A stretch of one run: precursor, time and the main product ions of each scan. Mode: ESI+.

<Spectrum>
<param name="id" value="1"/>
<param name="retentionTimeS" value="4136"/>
<masses>530.1</masses>
<heights>100</heights>
</Spectrum>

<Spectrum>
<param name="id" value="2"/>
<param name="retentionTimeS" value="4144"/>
<masses>803.1 1184.2</masses>
<heights>100 100</heights>
</Spectrum>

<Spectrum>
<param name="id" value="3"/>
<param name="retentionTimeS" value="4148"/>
<masses>565.0</masses>
<heights>100</heights>
</Spectrum>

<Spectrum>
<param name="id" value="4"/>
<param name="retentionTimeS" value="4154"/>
<masses>406.6 733.3</masses>
<heights>100 100</heights>
</Spectrum>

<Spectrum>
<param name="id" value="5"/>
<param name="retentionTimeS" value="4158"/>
<masses>423.1</masses>
<heights>100</heights>
</Spectrum>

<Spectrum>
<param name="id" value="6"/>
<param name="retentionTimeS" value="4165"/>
<masses>675.1 439.6 832.1</masses>
<heights>100 50 50</heights>
</Spectrum>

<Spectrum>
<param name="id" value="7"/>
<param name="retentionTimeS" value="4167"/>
<masses>733.0 804.4</masses>
<heights>100 50</heights>
</Spectrum>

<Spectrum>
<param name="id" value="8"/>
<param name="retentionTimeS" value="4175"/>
<masses>785.6</masses>
<heights>100</heights>
</Spectrum>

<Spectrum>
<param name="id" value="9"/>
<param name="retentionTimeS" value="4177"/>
<masses>453.1 841.5</masses>
<heights>100 50</heights>
</Spectrum>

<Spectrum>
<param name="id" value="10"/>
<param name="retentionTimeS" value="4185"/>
<masses>428.5</masses>
<heights>100</heights>
</Spectrum>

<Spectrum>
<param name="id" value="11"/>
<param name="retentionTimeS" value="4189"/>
<masses>458.5 475.4 534.5 601.3</masses>
<heights>100 100 50 50</heights>
</Spectrum>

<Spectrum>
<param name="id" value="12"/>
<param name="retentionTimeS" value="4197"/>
<masses>693.5 704.0</masses>
<heights>100 33</heights>
</Spectrum>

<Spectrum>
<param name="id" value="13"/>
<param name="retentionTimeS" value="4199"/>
<masses>640.5 649.2 668.6</masses>
<heights>100 100 100</heights>
</Spectrum>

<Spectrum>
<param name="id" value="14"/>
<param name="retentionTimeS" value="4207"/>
<masses>787.0 842.6</masses>
<heights>100 100</heights>
</Spectrum>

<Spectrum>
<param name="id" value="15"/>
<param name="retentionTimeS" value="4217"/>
<masses>597.7 796.7</masses>
<heights>100 100</heights>
</Spectrum>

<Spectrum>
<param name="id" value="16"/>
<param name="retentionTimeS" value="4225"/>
<masses>1059.5 1157.8</masses>
<heights>100 100</heights>
</Spectrum>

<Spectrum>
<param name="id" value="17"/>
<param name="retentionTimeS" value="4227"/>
<masses>469.7 829.0 964.3</masses>
<heights>100 100 100</heights>
</Spectrum>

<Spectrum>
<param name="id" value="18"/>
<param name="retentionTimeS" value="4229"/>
<masses>503.9 793.1</masses>
<heights>100 100</heights>
</Spectrum>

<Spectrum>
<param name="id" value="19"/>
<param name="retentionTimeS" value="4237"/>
<masses>703.9</masses>
<heights>100</heights>
</Spectrum>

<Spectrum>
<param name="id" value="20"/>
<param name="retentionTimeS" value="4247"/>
<masses>738.8 1046.3</masses>
<heights>100 50</heights>
</Spectrum>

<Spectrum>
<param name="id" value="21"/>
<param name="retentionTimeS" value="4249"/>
<masses>1061.0 458.7 703.6 776.2</masses>
<heights>100 50 50 50</heights>
</Spectrum>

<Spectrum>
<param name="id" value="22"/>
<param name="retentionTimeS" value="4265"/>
<masses>724.1 405.0 636.0</masses>
<heights>100 50 50</heights>
</Spectrum>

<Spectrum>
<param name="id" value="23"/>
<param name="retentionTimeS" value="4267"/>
<masses>1003.3</masses>
<heights>100</heights>
</Spectrum>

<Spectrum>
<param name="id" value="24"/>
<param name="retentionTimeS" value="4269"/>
<masses>703.1</masses>
<heights>100</heights>
</Spectrum>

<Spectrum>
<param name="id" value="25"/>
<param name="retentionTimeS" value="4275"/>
<masses>554.9 1070.4</masses>
<heights>100 50</heights>
</Spectrum>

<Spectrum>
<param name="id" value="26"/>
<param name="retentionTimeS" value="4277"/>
<masses>1100.0</masses>
<heights>100</heights>
</Spectrum>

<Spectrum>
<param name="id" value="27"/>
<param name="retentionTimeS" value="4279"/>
<masses>468.9 508.8</masses>
<heights>100 100</heights>
</Spectrum>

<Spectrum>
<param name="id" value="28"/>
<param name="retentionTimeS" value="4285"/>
<masses>635.7</masses>
<heights>100</heights>
</Spectrum>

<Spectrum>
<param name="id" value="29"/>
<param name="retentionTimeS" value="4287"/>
<masses>824.1 1081.2</masses>
<heights>100 100</heights>
</Spectrum>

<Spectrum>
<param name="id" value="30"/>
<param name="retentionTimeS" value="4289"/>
<masses>902.1</masses>
<heights>100</heights>
</Spectrum>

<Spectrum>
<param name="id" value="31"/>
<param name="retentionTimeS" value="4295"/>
<masses>825.6 730.6 781.3 787.3</masses>
<heights>100 33 33 33</heights>
</Spectrum>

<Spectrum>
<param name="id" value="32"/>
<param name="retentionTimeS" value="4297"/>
<masses>790.8</masses>
<heights>100</heights>
</Spectrum>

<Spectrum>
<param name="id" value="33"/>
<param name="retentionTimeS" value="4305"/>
<masses>1070.2</masses>
<heights>100</heights>
</Spectrum>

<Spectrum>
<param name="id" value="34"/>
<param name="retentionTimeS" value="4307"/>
<masses>693.6 1064.1</masses>
<heights>100 50</heights>
</Spectrum>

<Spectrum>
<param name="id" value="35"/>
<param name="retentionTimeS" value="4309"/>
<masses>703.7</masses>
<heights>100</heights>
</Spectrum>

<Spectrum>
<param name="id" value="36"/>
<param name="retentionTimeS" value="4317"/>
<masses>608.3 688.8</masses>
<heights>100 100</heights>
</Spectrum>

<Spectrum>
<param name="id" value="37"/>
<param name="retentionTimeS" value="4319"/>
<masses>524.9</masses>
<heights>100</heights>
</Spectrum>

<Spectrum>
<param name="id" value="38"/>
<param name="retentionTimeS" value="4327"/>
<masses>454.8 778.8 1020.1</masses>
<heights>100 100 100</heights>
</Spectrum>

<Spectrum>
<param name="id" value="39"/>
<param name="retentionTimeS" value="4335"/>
<masses>424.1</masses>
<heights>100</heights>
</Spectrum>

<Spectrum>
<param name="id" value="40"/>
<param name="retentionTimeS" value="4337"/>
<masses>410.9 1194.7</masses>
<heights>100 100</heights>
</Spectrum>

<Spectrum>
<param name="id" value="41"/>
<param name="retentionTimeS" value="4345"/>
<masses>725.7</masses>
<heights>100</heights>
</Spectrum>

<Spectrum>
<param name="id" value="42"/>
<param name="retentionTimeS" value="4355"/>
<masses>643.4</masses>
<heights>100</heights>
</Spectrum>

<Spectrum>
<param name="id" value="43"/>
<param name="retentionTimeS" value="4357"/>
<masses>817.3</masses>
<heights>100</heights>
</Spectrum>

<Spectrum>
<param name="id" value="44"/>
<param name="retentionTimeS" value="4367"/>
<masses>452.9 541.5</masses>
<heights>100 100</heights>
</Spectrum>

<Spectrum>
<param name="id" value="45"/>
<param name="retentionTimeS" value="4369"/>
<masses>572.6 632.9</masses>
<heights>100 100</heights>
</Spectrum>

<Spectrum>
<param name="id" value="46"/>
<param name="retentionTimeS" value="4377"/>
<masses>506.3 939.0</masses>
<heights>100 50</heights>
</Spectrum>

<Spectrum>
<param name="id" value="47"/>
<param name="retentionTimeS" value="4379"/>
<masses>459.1</masses>
<heights>100</heights>
</Spectrum>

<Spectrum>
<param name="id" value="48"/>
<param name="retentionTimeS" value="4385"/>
<masses>750.4</masses>
<heights>100</heights>
</Spectrum>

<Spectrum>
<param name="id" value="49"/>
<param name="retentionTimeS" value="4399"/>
<masses>436.0</masses>
<heights>100</heights>
</Spectrum>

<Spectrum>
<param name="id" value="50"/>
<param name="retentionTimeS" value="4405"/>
<masses>669.1</masses>
<heights>100</heights>
</Spectrum>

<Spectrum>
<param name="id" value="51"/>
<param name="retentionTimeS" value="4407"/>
<masses>816.2 439.0</masses>
<heights>100 50</heights>
</Spectrum>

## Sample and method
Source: Mus musculus
Mass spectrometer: ABI Sciex 4000 QTrap
Method: reversed phase, PE detection
Material: cultured mouse embryonic fibroblasts
This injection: chromatography: Reversed phase; Aquity BEH C18 (150 × 1.0 mm, 1.7 μm)
Project: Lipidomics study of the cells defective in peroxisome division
